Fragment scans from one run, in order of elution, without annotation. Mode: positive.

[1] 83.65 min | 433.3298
85.074 61
127.045 69
140.992 79
275.126 100
289.163 89
293.178 67
307.236 35
320.981 41
415.351 72
416.361 40

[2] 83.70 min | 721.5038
595.493 44
623.617 65
636.357 54
661.018 35
661.686 47
663.730 62
702.821 40
703.737 100
705.528 46
713.068 44

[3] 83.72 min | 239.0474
109.081 5
133.106 9
177.187 9
179.120 100
181.056 18
182.158 7
195.148 5
196.183 19
197.060 34
221.174 78

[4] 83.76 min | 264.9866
207.003 5
221.992 9
222.977 100
223.978 71
224.979 30
264.986 72

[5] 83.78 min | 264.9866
132.116 18
133.058 31
180.989 22
204.035 13
205.050 14
207.115 11
219.234 10
223.151 12
247.165 100
248.124 11

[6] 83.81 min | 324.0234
222.977 20
264.003 47
264.987 100

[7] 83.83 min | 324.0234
179.057 18
180.102 42
192.234 18
264.076 73
265.130 69
282.234 25
288.358 12
305.366 60
306.355 100
307.321 41

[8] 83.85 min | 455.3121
315.299 20
325.322 17
329.293 16
371.259 22
395.420 40
397.323 41
413.480 25
437.396 100
438.503 40
446.856 22

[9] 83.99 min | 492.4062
405.412 10
432.256 17
434.323 37
435.253 9
447.466 40
448.699 9
457.449 7
474.540 100
475.517 47
483.827 11

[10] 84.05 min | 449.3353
85.076 15
99.126 14
141.073 30
142.113 17
289.127 16
290.131 30
291.156 45
308.313 13
389.237 33
431.384 100

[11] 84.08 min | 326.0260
181.029 10
212.083 10
226.180 13
265.903 100
267.050 25
268.154 11
290.206 11
307.308 28
308.281 58
309.292 27

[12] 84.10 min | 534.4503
448.953 13
449.951 15
474.161 19
475.311 20
476.244 22
477.161 13
490.354 11
499.734 14
516.550 100
517.581 63

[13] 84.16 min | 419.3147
85.030 24
127.141 66
148.923 19
275.130 34
293.223 27
359.154 12
361.228 13
363.294 14
383.431 14
401.339 100

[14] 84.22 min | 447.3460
85.059 23
99.035 17
141.077 77
148.937 8
289.108 100
307.203 33

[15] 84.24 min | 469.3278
329.307 100
330.213 11
381.243 6
408.883 15
409.501 25
410.457 11
411.343 18
433.460 8
451.480 62
452.520 54

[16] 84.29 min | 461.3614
85.079 37
141.022 78
155.046 68
289.087 100
303.212 88
307.226 40
321.279 34
401.333 37
403.307 58
443.448 61

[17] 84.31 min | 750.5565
390.417 42
507.687 23
588.662 21
663.596 25
665.542 24
690.590 57
692.936 27
732.618 100
733.875 27
740.986 34

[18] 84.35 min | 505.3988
263.143 9
419.848 14
421.215 11
431.325 9
445.348 40
447.410 20
487.519 100
488.463 25
496.921 36
497.594 29

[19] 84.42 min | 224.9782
138.000 6
162.000 2
164.922 1
166.957 17
166.979 1
179.027 4
183.113 2
196.966 3
207.976 1
224.979 100

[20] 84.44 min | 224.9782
83.111 16
149.179 8
165.125 27
166.081 17
179.052 100
183.911 40
189.177 8
197.080 12
207.207 93
208.247 15

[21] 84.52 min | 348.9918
86.014 11
195.191 13
233.255 10
263.314 9
291.154 48
305.285 16
308.194 10
331.378 100
332.274 24
340.766 12

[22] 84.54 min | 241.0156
99.045 6
121.083 5
153.162 5
180.070 6
181.037 100
181.972 86
183.072 11
195.168 17
205.188 23
224.225 11

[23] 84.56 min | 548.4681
306.164 19
387.319 14
463.418 15
475.336 96
488.394 42
489.457 41
490.411 47
530.541 81
531.524 100
540.006 89

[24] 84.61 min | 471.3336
270.283 46
271.310 32
330.284 44
387.342 29
411.261 76
412.125 30
413.233 49
429.214 31
453.469 100
454.496 42

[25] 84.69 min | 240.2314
86.105 13
166.108 13
180.050 56
180.998 100
181.991 92
196.076 15
205.190 14
212.204 24
222.160 63
223.026 30

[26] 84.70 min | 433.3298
98.984 100
138.000 8
149.023 68
165.871 7
179.027 21
208.953 19
210.949 17
264.032 7
309.980 7
371.248 7

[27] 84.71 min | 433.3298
127.043 64
141.101 47
275.119 97
289.104 100
293.101 30
307.241 30
321.032 44
375.271 31
415.464 66
416.412 41

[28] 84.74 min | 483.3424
227.194 19
329.266 34
398.176 15
401.236 16
423.162 44
424.166 17
425.264 34
465.487 100
466.533 52
475.347 19

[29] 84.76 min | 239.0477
121.112 5
133.043 19
140.176 6
178.980 100
181.048 16
182.224 5
193.059 8
196.015 12
197.088 21
221.101 76

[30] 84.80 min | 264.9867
207.003 5
221.993 9
222.977 100
223.978 73
224.979 29
264.986 74

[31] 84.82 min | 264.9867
97.099 45
109.097 60
121.090 57
132.064 100
182.127 60
205.119 68
207.123 52
219.253 54
229.200 81
248.126 37

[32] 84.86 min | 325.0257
180.995 13
247.241 8
265.021 45
266.160 17
267.185 40
279.332 9
283.256 14
289.171 12
307.280 100
308.330 12

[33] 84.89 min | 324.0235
179.107 18
180.142 20
210.122 28
264.102 88
265.079 54
266.177 22
282.224 19
288.225 17
305.254 71
306.181 100

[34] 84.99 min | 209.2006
121.140 9
135.027 6
149.007 25
151.112 9
163.192 26
166.071 7
167.005 16
167.953 11
191.150 100
192.047 6

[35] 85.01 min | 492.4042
270.324 44
282.211 17
407.128 34
432.162 37
434.405 36
435.509 28
447.420 28
474.431 100
475.368 42
484.274 29

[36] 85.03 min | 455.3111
315.248 11
323.248 10
341.376 10
371.293 29
372.997 15
395.194 61
397.289 26
437.398 100
438.442 35
446.898 11

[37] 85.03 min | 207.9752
166.087 4
190.123 2
190.159 2
207.976 100

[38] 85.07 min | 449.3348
138.000 66
149.023 57
150.027 72
152.853 22
179.027 100
206.969 22
207.964 33
309.171 25
386.381 22
391.230 38

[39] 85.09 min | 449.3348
85.042 33
141.145 60
142.121 82
289.179 49
290.193 90
291.281 96
389.286 100
391.177 61
413.507 27
432.511 26

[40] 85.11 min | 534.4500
372.256 10
403.358 11
450.269 10
474.227 27
475.218 26
476.423 28
490.091 16
516.560 100
517.499 82
525.572 21

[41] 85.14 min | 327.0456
98.984 28
141.996 8
183.022 11
223.994 51
224.979 90
249.974 28
266.006 8
266.984 100
267.007 68
267.993 16

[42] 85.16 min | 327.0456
126.996 6
133.042 23
176.998 8
183.051 8
239.053 20
251.008 41
267.072 100
281.335 11
309.094 54
310.238 9

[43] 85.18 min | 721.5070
415.438 23
571.524 22
633.640 21
635.626 29
636.498 21
661.713 72
662.779 25
685.942 21
703.850 100
704.843 40

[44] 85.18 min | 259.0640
90.055 4
217.018 8
240.270 4
259.065 100

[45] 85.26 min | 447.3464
85.037 27
99.005 21
141.038 81
148.934 7
289.095 100
307.180 37

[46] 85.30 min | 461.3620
85.061 48
99.053 60
141.027 83
155.076 65
289.094 100
303.210 53
307.159 55
321.289 38
403.346 66
443.459 83

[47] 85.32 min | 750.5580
390.343 29
493.601 15
507.574 14
665.155 30
666.213 24
690.217 13
691.532 17
721.266 16
732.810 100
733.792 35

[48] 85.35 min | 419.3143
126.996 43
149.061 30
275.193 80
289.121 15
293.303 30
359.184 13
361.270 13
377.090 12
401.323 100
410.655 20

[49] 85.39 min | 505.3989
179.080 15
337.178 12
351.365 15
361.686 9
445.330 21
447.298 25
464.464 10
487.506 100
488.415 43
497.030 29

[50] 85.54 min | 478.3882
361.366 16
394.226 17
411.257 17
418.247 28
419.232 29
420.269 46
421.190 35
459.822 19
460.554 100
461.436 70

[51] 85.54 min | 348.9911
95.085 61
105.068 62
109.101 65
200.896 52
243.297 52
249.899 62
278.815 54
288.980 100

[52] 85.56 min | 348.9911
177.086 14
195.191 16
235.189 9
251.207 13
255.286 11
291.078 17
305.302 14
307.324 25
331.182 100
340.250 23

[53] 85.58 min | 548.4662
463.312 22
475.537 100
488.498 40
489.414 45
490.247 20
505.207 17
530.503 98
531.517 78
539.944 56
540.663 48

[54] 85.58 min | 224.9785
138.000 5
162.000 2
164.922 2
166.957 19
166.979 1
179.027 5
183.112 2
184.967 1
196.966 1
224.979 100

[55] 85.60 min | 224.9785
124.089 6
137.006 7
165.142 13
167.087 7
179.119 79
183.114 10
183.967 16
189.041 10
207.248 100
208.175 10

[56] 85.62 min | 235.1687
112.984 6
118.104 100
132.134 8
135.075 6
156.927 5
175.098 9
192.034 10
193.154 27
199.195 5
217.228 75

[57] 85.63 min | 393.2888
110.957 3
138.000 6
149.023 12
150.026 12
179.027 20
215.834 4
335.162 12
375.330 6
393.294 100

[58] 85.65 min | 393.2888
113.088 18
148.931 21
150.024 24
239.248 11
280.221 24
281.210 30
333.178 26
335.368 19
375.434 100
376.311 12

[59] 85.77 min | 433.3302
85.073 43
127.136 56
141.095 88
275.015 100
289.083 98
293.232 41
320.952 56
375.260 37
415.510 67
416.384 53

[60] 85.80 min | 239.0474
133.120 8
151.199 7
168.141 7
177.130 7
179.009 100
181.121 6
193.149 10
196.106 15
197.172 17
221.233 65

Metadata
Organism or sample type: Papio anubis
Instrument: LTQ Orbitrap Velos (Thermo Scientific)
Study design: Study of how moderate maternal nutrient restriction causing intrauterine growth restriction affects fetal baboon cardiac tissue. Lipidomics of fetal heart tissue was done, with fetuses from control-fed or 70% diet-restricted mothers.
Material: fetal cardiac tissue
Data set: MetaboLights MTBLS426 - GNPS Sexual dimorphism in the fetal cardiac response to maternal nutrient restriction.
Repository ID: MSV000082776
